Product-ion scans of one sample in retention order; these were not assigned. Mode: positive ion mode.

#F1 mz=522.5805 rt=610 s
149.0541 | 64 / 165.0931 | 58 / 173.0702 | 51 / 184.8932 | 100 / 200.1047 | 60 / 209.0386 | 51 / 226.9515 | 58 / 257.0971 | 45 / 269.0255 | 70 / 270.3156 | 53 / 281.0477 | 61 / 296.2915 | 52 / 306.8869 | 58 / 444.7476 | 60 / 452.2787 | 55 / 456.8397 | 69 / 457.3587 | 49 / 459.2119 | 58 / 459.2752 | 34 / 485.2819 | 56 / 496.2943 | 53 / 503.3013 | 66 / 519.5741 | 45 / 519.8282 | 45 / 520.2935 | 57 / 520.5793 | 77

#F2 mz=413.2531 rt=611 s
177.1150 | 26 / 189.0159 | 30 / 218.0798 | 24 / 226.9491 | 25 / 257.9437 | 21 / 275.0685 | 30 / 297.2176 | 25 / 301.1440 | 45 / 327.1627 | 31 / 345.9106 | 21 / 364.1889 | 28 / 381.3273 | 26 / 382.1826 | 26 / 389.1742 | 28 / 394.3774 | 22 / 399.2532 | 24 / 410.3959 | 23 / 410.4672 | 64 / 411.2493 | 45 / 411.3075 | 22 / 411.3383 | 19 / 411.4767 | 100

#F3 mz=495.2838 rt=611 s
139.1493 | 22 / 158.9642 | 53 / 177.1600 | 26 / 226.9521 | 100 / 227.9545 | 28 / 288.9162 | 17 / 318.7903 | 23 / 357.1407 | 22 / 362.9194 | 76 / 408.1857 | 26 / 414.2711 | 21 / 429.1044 | 23 / 430.9119 | 23 / 448.3100 | 21 / 451.8267 | 26 / 463.7954 | 24 / 466.7959 | 25 / 468.4096 | 25 / 471.8060 | 20 / 482.2800 | 24 / 484.0953 | 21 / 492.3088 | 25 / 492.5482 | 55 / 493.3047 | 22 / 493.5352 | 23

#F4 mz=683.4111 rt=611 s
158.9692 | 82 / 200.9533 | 78 / 226.9516 | 100 / 239.0930 | 69 / 247.2135 | 78 / 251.0297 | 70 / 277.9109 | 54 / 281.0548 | 67 / 284.2633 | 72 / 291.1830 | 54 / 311.2886 | 63 / 320.8726 | 66 / 331.1775 | 72 / 359.0311 | 69 / 414.2721 | 55 / 431.8997 | 60 / 464.3055 | 54 / 466.5551 | 52 / 469.7888 | 61 / 469.9355 | 54 / 511.4736 | 85 / 514.8636 | 64 / 533.3318 | 69 / 626.2743 | 60 / 637.4341 | 66 / 664.4484 | 72 / 680.4661 | 54 / 680.5439 | 61 / 681.3314 | 81

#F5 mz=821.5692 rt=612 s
135.9078 | 9 / 158.9636 | 9 / 226.9517 | 44 / 227.9515 | 9 / 259.9291 | 11 / 265.9568 | 8 / 278.9137 | 11 / 280.9047 | 11 / 294.9473 | 10 / 301.9605 | 8 / 339.1816 | 8 / 345.2225 | 10 / 352.9112 | 12 / 362.9300 | 21 / 388.8523 | 9 / 393.2835 | 12 / 408.1495 | 8 / 412.8789 | 9 / 414.2654 | 11 / 426.6716 | 9 / 429.2409 | 100 / 430.2406 | 36 / 430.7466 | 11 / 431.2380 | 21 / 432.3837 | 12 / 434.4013 | 11 / 456.8786 | 11 / 469.9053 | 8 / 552.8787 | 9 / 566.8868 | 8 / 571.7299 | 11 / 621.8995 | 9 / 622.9123 | 9 / 736.0422 | 11 / 817.5205 | 11 / 818.5325 | 8

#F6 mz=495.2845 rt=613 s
58.9628 | 22 / 108.0830 | 29 / 158.9611 | 52 / 226.9511 | 100 / 232.9421 | 33 / 255.9310 | 22 / 283.1673 | 22 / 294.9333 | 20 / 323.8454 | 28 / 339.2220 | 34 / 359.8347 | 22 / 362.1941 | 23 / 362.9278 | 31 / 366.1817 | 37 / 379.7823 | 25 / 409.1794 | 30 / 413.2643 | 41 / 414.1335 | 24 / 414.2644 | 49 / 414.2938 | 31 / 415.2655 | 17 / 425.1276 | 24 / 430.9326 | 30 / 449.1447 | 24 / 464.1299 | 24 / 471.2566 | 27 / 471.7881 | 26 / 475.2285 | 22 / 489.5091 | 29 / 492.3111 | 49 / 492.5438 | 76 / 493.1791 | 22 / 493.2961 | 26

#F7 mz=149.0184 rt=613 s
105.9539 | 21 / 106.0648 | 8 / 107.0755 | 9 / 115.0990 | 9 / 120.0820 | 8 / 121.0878 | 14 / 123.9648 | 32 / 131.9628 | 10 / 133.0784 | 13 / 133.9593 | 40 / 134.0951 | 16 / 135.1031 | 100 / 146.9711 | 7 / 149.0217 | 75

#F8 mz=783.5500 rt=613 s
226.9546 | 5 / 301.1399 | 8 / 393.2968 | 100 / 394.3015 | 19 / 413.2652 | 51 / 414.2675 | 13 / 514.8818 | 4

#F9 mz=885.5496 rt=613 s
158.9653 | 4 / 226.9496 | 10 / 301.1452 | 7 / 362.9323 | 6 / 413.2668 | 59 / 414.2701 | 14 / 494.5653 | 8 / 495.3015 | 100 / 496.3027 | 48 / 497.3016 | 8

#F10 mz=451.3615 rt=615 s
202.0072 | 4 / 301.1431 | 9 / 314.8277 | 4 / 408.9305 | 5 / 411.9785 | 4 / 413.2655 | 100 / 414.2697 | 13 / 419.2552 | 4 / 449.2025 | 8

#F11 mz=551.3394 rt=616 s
107.0901 | 74 / 129.9885 | 49 / 184.0600 | 58 / 199.0933 | 46 / 200.0998 | 53 / 200.9564 | 68 / 215.0900 | 57 / 221.1442 | 84 / 243.9333 | 54 / 253.2863 | 47 / 265.9653 | 62 / 287.1633 | 72 / 294.9376 | 54 / 348.9899 | 62 / 356.0815 | 46 / 396.8757 | 51 / 413.2863 | 54 / 414.2668 | 100 / 425.2021 | 64 / 448.7280 | 53 / 471.3480 | 59 / 481.2579 | 51 / 482.2540 | 63 / 483.2559 | 50 / 485.8491 | 47 / 537.3986 | 54 / 539.5227 | 78 / 540.8732 | 57 / 548.4015 | 53 / 548.6158 | 51 / 549.3758 | 61

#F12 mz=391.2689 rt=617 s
109.1008 | 33 / 149.0254 | 100 / 150.0349 | 42 / 184.8784 | 37 / 279.1539 | 33 / 314.8162 | 31 / 315.1552 | 30 / 372.2302 | 28 / 389.1080 | 19 / 389.1809 | 29 / 389.2797 | 27

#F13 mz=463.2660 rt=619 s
129.0708 | 66 / 184.8892 | 56 / 188.1041 | 55 / 214.2410 | 52 / 226.9444 | 54 / 270.3198 | 66 / 362.2202 | 79 / 373.2330 | 62 / 376.8788 | 52 / 379.1306 | 52 / 391.1037 | 58 / 393.2114 | 37 / 394.2173 | 77 / 423.3195 | 44 / 441.1375 | 59 / 452.3170 | 100 / 460.7827 | 59 / 461.2100 | 61 / 461.2484 | 49 / 461.2826 | 52 / 461.3852 | 52

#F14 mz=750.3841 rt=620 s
226.9527 | 6 / 265.9627 | 5 / 693.3519 | 6 / 696.3412 | 5 / 709.3800 | 100 / 710.3831 | 54 / 711.3809 | 48 / 711.4911 | 4 / 712.3812 | 29

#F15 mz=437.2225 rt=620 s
173.8306 | 37 / 184.8859 | 37 / 185.8866 | 39 / 187.0524 | 38 / 231.0871 | 51 / 252.8662 | 33 / 298.9528 | 37 / 301.1382 | 44 / 301.2971 | 53 / 320.8767 | 47 / 329.2575 | 60 / 371.1668 | 100 / 399.2534 | 37 / 414.3159 | 55 / 421.7739 | 39 / 434.2885 | 28 / 435.1982 | 44 / 435.2797 | 36

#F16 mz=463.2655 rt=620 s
107.0859 | 50 / 190.8931 | 30 / 226.9485 | 100 / 270.3136 | 33 / 273.1347 | 42 / 294.9304 | 33 / 341.2446 | 42 / 385.2429 | 34 / 390.9666 | 42 / 393.2019 | 29 / 393.2202 | 34 / 393.2955 | 37 / 419.3008 | 30 / 424.3197 | 32 / 437.2306 | 29 / 442.8578 | 34 / 460.7535 | 51 / 460.8091 | 40 / 461.0910 | 28 / 461.3187 | 35 / 461.3603 | 30

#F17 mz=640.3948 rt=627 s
158.9584 | 26 / 184.1328 | 31 / 215.0929 | 27 / 220.9222 | 32 / 226.9482 | 89 / 271.9818 | 34 / 336.9246 | 25 / 341.3111 | 40 / 352.4184 | 25 / 365.1166 | 25 / 365.8889 | 27 / 401.9263 | 33 / 404.9441 | 31 / 439.7980 | 26 / 445.3198 | 27 / 446.9002 | 27 / 500.9126 | 27 / 507.3467 | 26 / 540.8730 | 25 / 555.2871 | 25 / 559.1814 | 38 / 569.3243 | 25 / 570.3118 | 25 / 573.3735 | 33 / 573.8215 | 28 / 586.3114 | 35 / 592.3065 | 30 / 621.6920 | 27 / 637.3934 | 25 / 637.4653 | 21 / 638.4704 | 29 / 638.6062 | 31 / 640.4041 | 100

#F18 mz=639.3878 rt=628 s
107.0921 | 33 / 145.0607 | 28 / 147.9947 | 33 / 158.9630 | 42 / 159.9664 | 33 / 171.0737 | 31 / 185.8840 | 31 / 207.9530 | 31 / 226.9463 | 59 / 243.0201 | 27 / 261.2175 | 29 / 271.9062 | 40 / 283.2579 | 36 / 295.9430 | 36 / 304.9629 | 30 / 306.8938 | 52 / 336.9208 | 30 / 367.0697 | 29 / 369.8888 | 28 / 371.1567 | 30 / 378.9066 | 33 / 395.9442 | 26 / 398.1887 | 33 / 437.0227 | 30 / 515.2723 | 33 / 548.2611 | 26 / 561.1263 | 39 / 567.2901 | 28 / 569.3178 | 100 / 570.3198 | 31 / 591.3041 | 41 / 596.0267 | 47 / 636.7164 | 35 / 637.4099 | 26

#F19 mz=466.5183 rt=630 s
129.9887 | 27 / 130.0092 | 23 / 158.8839 | 19 / 191.0258 | 27 / 208.1660 | 21 / 218.1306 | 23 / 226.9486 | 44 / 235.1257 | 31 / 242.2760 | 31 / 243.1232 | 22 / 246.8516 | 24 / 259.0870 | 22 / 264.9171 | 21 / 265.9590 | 89 / 271.1692 | 35 / 297.0884 | 31 / 373.2156 | 37 / 399.2084 | 23 / 423.3304 | 25 / 423.3666 | 24 / 424.1408 | 22 / 427.2815 | 40 / 430.9094 | 25 / 451.3886 | 31 / 463.2790 | 69 / 463.7798 | 100 / 464.3502 | 25 / 464.7662 | 20

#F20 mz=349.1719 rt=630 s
151.0930 | 58 / 250.7186 | 54 / 306.2683 | 63 / 318.1598 | 55 / 347.1656 | 100 / 347.2122 | 54

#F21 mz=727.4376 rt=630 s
133.0881 | 36 / 158.9682 | 27 / 184.8847 | 28 / 197.9749 | 31 / 226.9540 | 100 / 242.0725 | 33 / 265.9611 | 27 / 282.8235 | 29 / 293.9548 | 28 / 298.8368 | 32 / 319.0158 | 32 / 320.8667 | 78 / 361.3135 | 27 / 388.2733 | 27 / 388.8538 | 26 / 400.3530 | 25 / 417.2876 | 29 / 422.8754 | 26 / 469.9459 | 27 / 519.3184 | 34 / 522.8389 | 30 / 524.8226 | 45 / 545.2986 | 28 / 592.7960 | 27 / 592.8553 | 31 / 593.8054 | 29 / 616.7415 | 33 / 622.4231 | 30 / 661.4382 | 25 / 685.4230 | 27 / 723.5300 | 31 / 724.4349 | 29 / 725.1475 | 40 / 725.4246 | 34 / 725.4851 | 26 / 725.5462 | 34

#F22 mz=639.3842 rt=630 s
129.9865 | 42 / 139.9773 | 46 / 144.1374 | 40 / 175.0770 | 59 / 226.9483 | 85 / 227.9584 | 51 / 315.2169 | 42 / 343.2116 | 42 / 349.9170 | 39 / 366.9907 | 45 / 374.8089 | 50 / 401.9525 | 43 / 404.9291 | 48 / 430.9010 | 39 / 436.0428 | 46 / 472.9143 | 70 / 500.8560 | 43 / 523.2576 | 62 / 546.6238 | 43 / 559.1498 | 45 / 560.2750 | 42 / 569.3195 | 32 / 573.0604 | 46 / 573.3272 | 45 / 575.3636 | 38 / 578.8199 | 50 / 579.9648 | 54 / 583.3147 | 40 / 601.6238 | 45 / 603.9054 | 47 / 619.4230 | 39 / 637.3779 | 100 / 637.4437 | 53

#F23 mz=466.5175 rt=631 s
129.9912 | 27 / 170.0012 | 17 / 176.0609 | 16 / 214.2599 | 19 / 220.0928 | 17 / 226.9527 | 36 / 227.1663 | 19 / 227.9588 | 16 / 242.2884 | 18 / 244.8364 | 18 / 265.9616 | 19 / 267.9807 | 18 / 315.1645 | 23 / 381.1390 | 18 / 401.2381 | 16 / 401.9520 | 17 / 411.4672 | 20 / 426.2590 | 16 / 427.2732 | 46 / 428.2885 | 33 / 435.2175 | 18 / 448.4726 | 24 / 451.9265 | 20 / 463.2845 | 60 / 463.3652 | 18 / 463.7762 | 100 / 464.1838 | 18 / 464.2181 | 17 / 464.2507 | 23 / 464.2859 | 25 / 464.4025 | 20 / 464.7700 | 17

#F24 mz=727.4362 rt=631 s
140.9587 | 36 / 148.1213 | 37 / 158.9592 | 35 / 182.8881 | 30 / 200.9487 | 38 / 216.9247 | 30 / 226.9510 | 32 / 228.9484 | 31 / 252.8792 | 100 / 265.9745 | 43 / 296.9140 | 46 / 301.1708 | 40 / 320.8653 | 87 / 378.1921 | 46 / 430.9210 | 34 / 455.8439 | 34 / 461.0421 | 43 / 462.8556 | 39 / 503.2513 | 35 / 507.3085 | 36 / 525.0262 | 33 / 543.3218 | 31 / 592.8035 | 32 / 637.7191 | 31 / 661.3723 | 40 / 676.9446 | 33 / 686.4371 | 39 / 687.4454 | 43 / 704.4211 | 33 / 704.4855 | 31 / 706.4825 | 43 / 720.0241 | 43 / 723.4349 | 37 / 723.5099 | 42 / 725.3969 | 34 / 725.8295 | 40

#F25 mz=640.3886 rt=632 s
127.0382 | 42 / 132.9323 | 63 / 158.9566 | 37 / 169.0865 | 34 / 213.0760 | 35 / 226.9514 | 100 / 232.9737 | 38 / 244.1456 | 39 / 255.0799 | 41 / 257.1372 | 48 / 266.9946 | 44 / 270.9698 | 34 / 283.2561 | 28 / 311.2833 | 35 / 345.9125 | 40 / 362.9312 | 37 / 382.2859 | 38 / 420.2326 | 47 / 462.7914 | 37 / 479.1412 | 40 / 489.8156 | 36 / 500.8925 | 34 / 503.1977 | 43 / 508.2098 | 34 / 526.9477 | 39 / 569.3094 | 23 / 570.3398 | 39 / 574.4056 | 35 / 609.8530 | 36 / 637.2946 | 24 / 637.4578 | 37 / 637.9402 | 37 / 638.6118 | 27

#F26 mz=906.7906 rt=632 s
129.9892 | 9 / 158.9607 | 14 / 200.8701 | 8 / 226.9515 | 100 / 226.9807 | 12 / 253.8930 | 12 / 265.9630 | 13 / 271.0030 | 12 / 320.0271 | 10 / 329.2389 | 14 / 362.9293 | 51 / 374.9527 | 9 / 430.9149 | 22 / 469.9432 | 9 / 493.4698 | 9 / 498.9056 | 13 / 505.1646 | 10 / 510.8654 | 10 / 512.7698 | 9 / 529.9632 | 9 / 537.9183 | 8 / 545.5002 | 8 / 555.2435 | 10 / 566.8888 | 42 / 567.9032 | 9 / 605.2139 | 10 / 634.8835 | 48 / 635.9323 | 9 / 639.9030 | 8 / 702.8597 | 15 / 703.8587 | 11 / 770.8574 | 37 / 771.8539 | 9 / 829.7158 | 8 / 903.5631 | 24 / 904.5742 | 14

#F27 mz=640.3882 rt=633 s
129.9982 | 68 / 159.9724 | 84 / 160.9657 | 73 / 189.0841 | 60 / 190.9769 | 98 / 219.1053 | 60 / 226.9573 | 85 / 228.9601 | 77 / 232.9832 | 95 / 260.1139 | 61 / 284.2653 | 100 / 304.9787 | 69 / 310.0141 | 90 / 311.9266 | 66 / 366.9195 | 94 / 375.9437 | 94 / 430.9934 | 61 / 435.1056 | 63 / 439.1590 | 71 / 439.8798 | 71 / 468.9213 | 87 / 500.9467 | 71 / 504.9404 | 73 / 529.5235 | 76 / 551.3629 | 61 / 561.3608 | 69 / 569.3090 | 66 / 570.3374 | 97 / 573.4149 | 66 / 597.4840 | 64 / 607.4140 | 98 / 611.4325 | 73 / 637.3080 | 85 / 637.6899 | 79 / 638.3199 | 90 / 638.4511 | 74

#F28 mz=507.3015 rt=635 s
48.0346 | 30 / 127.0338 | 40 / 131.0645 | 29 / 133.0793 | 35 / 137.0594 | 28 / 151.1496 | 28 / 158.9897 | 44 / 184.8852 | 35 / 210.1177 | 48 / 214.1232 | 31 / 225.0240 | 32 / 226.9468 | 58 / 232.0847 | 31 / 247.0899 | 36 / 256.3116 | 32 / 304.9749 | 34 / 320.1265 | 36 / 347.1204 | 33 / 375.2222 | 31 / 406.2246 | 53 / 427.3035 | 34 / 437.2352 | 100 / 438.2454 | 27 / 439.1494 | 35 / 440.9486 | 28 / 442.8639 | 29 / 452.2357 | 37 / 463.3484 | 30 / 465.3081 | 34 / 467.1698 | 35 / 471.1039 | 32 / 498.7795 | 37 / 504.3485 | 29 / 505.2760 | 28 / 505.3221 | 31 / 505.4862 | 31

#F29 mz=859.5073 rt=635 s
94.9338 | 33 / 135.0771 | 39 / 158.9606 | 74 / 186.8957 | 36 / 226.9525 | 100 / 242.9237 | 31 / 243.9966 | 30 / 250.8799 | 30 / 273.2152 | 34 / 275.2122 | 39 / 295.2398 | 30 / 320.8573 | 43 / 327.8238 | 30 / 329.2522 | 36 / 332.9202 | 37 / 353.1751 | 38 / 362.9163 | 30 / 430.9063 | 32 / 441.2990 | 47 / 442.9441 | 38 / 480.5496 | 40 / 507.1341 | 30 / 532.1915 | 30 / 552.9430 | 30 / 566.8951 | 32 / 586.8927 | 34 / 610.9646 | 41 / 613.3378 | 32 / 628.7458 | 32 / 645.9373 | 35 / 674.8083 | 30 / 699.4761 | 34 / 747.0094 | 33 / 795.4820 | 32 / 856.5891 | 44 / 857.5317 | 32

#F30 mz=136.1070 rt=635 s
84.9298 | 18 / 106.0644 | 32 / 107.0749 | 21 / 107.0905 | 18 / 108.0771 | 21 / 118.0645 | 15 / 120.0819 | 22 / 121.0875 | 100 / 122.0846 | 18

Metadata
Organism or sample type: Cyanobacteria
Instrument: maXis
Preparation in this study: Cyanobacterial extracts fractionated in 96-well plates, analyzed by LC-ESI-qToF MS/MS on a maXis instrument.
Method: LC-ESI-qToF MS/MS, maXis
Title: Cyanobacteria
